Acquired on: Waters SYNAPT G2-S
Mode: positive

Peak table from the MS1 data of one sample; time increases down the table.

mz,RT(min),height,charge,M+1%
188.107,4.51,7.0e2,-,-
151.076,4.51,6.2e2,-,-
492.186,4.51,4.8e2,-,-
121.066,4.51,3.4e2,-,-
321.168,4.51,3.1e2,-,-
137.988,4.51,3.0e2,-,-
107.049,4.51,2.9e2,-,-
351.017,4.52,7.3e2,-,-
123.045,4.52,5.2e2,-,-
263.164,4.52,4.1e2,-,-
207.103,4.52,3.0e2,-,-
196.954,4.54,6.4e2,-,-
345.188,4.54,6.3e2,-,-
163.040,4.54,4.8e2,-,-
297.142,4.54,4.7e2,-,-
195.101,4.54,4.6e2,-,-
232.181,4.58,9.5e2,-,-
276.170,4.58,5.5e2,-,-
409.022,4.58,5.2e2,-,-
406.185,4.60,2.1e3,1,24
226.144,4.60,2.0e3,-,-
297.168,4.60,5.2e2,-,-
153.055,4.60,4.3e2,-,-
232.990,4.60,4.0e2,-,-
279.157,4.60,3.4e2,-,-
189.127,4.60,3.1e2,-,-
398.255,4.60,2.9e2,-,-
266.138,4.62,1.1e3,-,-
209.118,4.62,4.9e2,-,-
411.162,4.62,3.4e2,-,-
150.092,4.64,1.6e3,-,-
168.102,4.64,6.8e2,-,-
113.964,4.64,4.6e2,-,-
206.049,4.64,3.7e2,-,-
360.148,4.66,5.7e2,-,-
136.922,4.66,4.6e2,-,-
275.090,4.67,3.6e2,-,-
253.177,4.67,3.3e2,-,-
285.076,4.69,1.8e3,-,-
256.155,4.69,5.7e2,-,-
278.136,4.69,2.9e2,-,-
200.128,4.71,3.6e3,1,11
269.081,4.71,3.6e3,1,19
271.060,4.71,1.4e3,-,-
201.149,4.71,1.1e3,-,-
125.096,4.71,8.3e2,-,-
314.138,4.71,7.2e2,-,-
193.159,4.71,6.4e2,-,-
467.094,4.71,5.5e2,-,-
409.183,4.71,5.2e2,1,39
175.149,4.71,5.1e2,-,-
359.168,4.71,4.9e2,-,-
236.127,4.71,4.8e2,-,-
343.224,4.71,4.7e2,-,-
415.129,4.71,4.6e2,-,-
238.075,4.71,4.5e2,-,-
409.026,4.71,4.2e2,-,-
298.108,4.71,3.6e2,-,-
123.117,4.71,3.4e2,-,-
468.099,4.71,2.8e2,-,-
447.092,4.72,1.2e3,1,23
399.162,4.72,1.1e3,-,-
304.116,4.72,6.9e2,-,-
222.110,4.72,5.3e2,-,-
192.048,4.72,5.3e2,-,-
165.128,4.72,4.3e2,-,-
147.117,4.72,4.0e2,-,-
376.998,4.72,3.5e2,-,-
353.033,4.74,2.9e2,-,-
287.055,4.76,1.0e3,-,-
139.039,4.76,3.6e2,-,-
327.123,4.78,1.6e3,1,18
239.060,4.78,1.3e3,-,-
323.184,4.78,7.8e2,-,-
253.154,4.78,7.7e2,-,-
451.125,4.78,7.1e2,-,-
285.114,4.78,6.7e2,-,-
299.091,4.78,6.1e2,-,-
223.095,4.78,4.9e2,-,-
345.131,4.78,4.6e2,-,-
249.147,4.79,6.4e2,-,-
408.129,4.79,4.3e2,-,-
396.236,4.79,3.8e2,-,-
214.144,4.79,3.4e2,-,-
233.080,4.81,4.5e2,-,-
396.240,4.81,4.1e2,-,-
209.153,4.83,2.8e2,-,-
149.060,4.84,9.7e2,-,-
345.191,4.84,4.1e2,-,-
214.918,4.84,3.7e2,-,-
286.201,4.87,1.2e3,1,21
388.270,4.87,6.1e2,-,-
295.152,4.87,3.5e2,-,-
177.127,4.87,3.4e2,-,-
267.135,4.87,2.9e2,-,-
269.137,4.87,2.8e2,-,-
205.122,4.89,3.8e2,-,-
221.114,4.89,2.8e2,-,-
473.231,4.91,1.6e3,-,-
293.136,4.91,5.3e2,-,-
193.123,4.91,3.9e2,-,-
253.143,4.91,3.8e2,-,-
333.133,4.91,2.9e2,-,-
289.107,4.92,6.5e2,-,-
360.237,4.92,5.6e2,-,-
233.118,4.92,4.5e2,-,-
123.044,4.92,3.2e2,-,-
137.060,4.92,3.2e2,-,-
417.155,4.94,9.0e2,-,-
475.123,4.94,6.9e2,-,-
299.091,4.94,4.9e2,-,-
136.922,4.94,4.4e2,-,-
179.107,4.94,3.0e2,-,-
129.055,4.94,2.9e2,-,-
267.158,4.96,6.0e2,-,-
182.119,4.96,5.7e2,-,-
394.096,4.96,3.8e2,-,-
441.202,4.98,1.6e3,1,21
164.107,4.98,1.3e3,-,-
232.094,4.98,1.1e3,-,-
411.163,4.99,3.2e3,-,-
209.117,4.99,2.4e3,1,16
153.055,4.99,2.0e3,-,-
150.092,4.99,1.1e3,-,-
191.107,4.99,9.7e2,-,-
107.049,4.99,7.3e2,-,-
194.118,4.99,7.3e2,-,-
175.149,4.99,4.9e2,-,-
265.141,4.99,4.6e2,-,-
149.096,4.99,4.3e2,-,-
130.065,4.99,3.6e2,-,-
171.150,4.99,3.4e2,-,-
464.189,4.99,3.3e2,-,-
221.153,4.99,2.9e2,-,-
440.249,5.01,3.1e3,1,25
445.204,5.01,2.7e3,1,29
295.102,5.01,1.6e3,-,-
251.162,5.01,1.4e3,-,-
259.081,5.01,7.5e2,-,-
325.144,5.01,6.4e2,-,-
298.201,5.01,4.7e2,-,-
461.178,5.01,4.1e2,-,-
507.175,5.01,3.2e2,-,-
200.128,5.03,4.0e3,-,-
125.096,5.03,6.8e2,-,-
315.195,5.03,6.7e2,-,-
298.107,5.03,3.1e2,-,-
159.957,5.03,3.1e2,-,-
396.238,5.06,4.0e3,1,29
237.149,5.06,1.0e3,-,-
411.191,5.08,1.2e3,-,-
277.141,5.08,1.0e3,-,-
433.173,5.08,9.8e2,-,-
342.228,5.10,1.7e3,-,-
219.138,5.10,7.3e2,-,-
241.075,5.11,2.4e3,-,-
443.195,5.11,1.8e3,-,-
301.107,5.11,1.5e3,-,-
225.110,5.14,5.6e3,-,-
240.160,5.16,3.6e3,-,-
374.253,5.18,2.0e3,-,-
344.153,5.18,1.4e3,-,-
505.098,5.30,3.6e3,-,-
339.053,5.51,2.3e3,-,-
323.058,5.55,5.4e3,-,-
361.005,5.60,1.7e3,-,-
344.153,5.62,3.7e3,-,-
177.164,5.62,3.1e3,-,-
301.071,5.62,2.4e3,-,-
123.044,5.63,2.8e3,-,-
243.102,5.68,3.5e3,-,-
107.049,5.68,1.3e3,-,-
266.136,5.73,4.3e3,-,-
226.144,5.73,1.7e3,-,-
279.094,5.73,1.3e3,-,-
279.157,5.75,4.6e3,-,-
221.154,5.75,1.8e3,-,-
109.101,5.75,1.3e3,-,-
891.203,5.90,5.0e3,-,-
1040.347,6.10,4.7e3,-,-
1036.905,6.15,2.5e3,-,-
1037.015,6.17,1.8e3,-,-
982.432,6.19,5.3e3,-,-
1097.894,6.22,4.4e3,-,-
1039.504,6.22,2.2e3,-,-
135.117,6.23,5.4e3,-,-
1170.261,6.23,4.4e3,-,-
1040.065,6.25,5.6e3,3,233
1039.712,6.25,2.9e3,-,-
1166.135,6.25,2.6e3,-,-
1039.676,6.27,1.6e3,-,-
1040.676,6.28,6.1e3,-,-
1036.623,6.28,4.8e3,-,-
1169.576,6.30,6.0e3,-,-
1169.888,6.30,3.6e3,-,-
1100.247,6.30,1.5e3,-,-
1039.396,6.32,1.9e3,-,-
1036.954,6.32,1.8e3,-,-
1036.507,6.32,1.7e3,-,-
1097.959,6.32,1.5e3,-,-
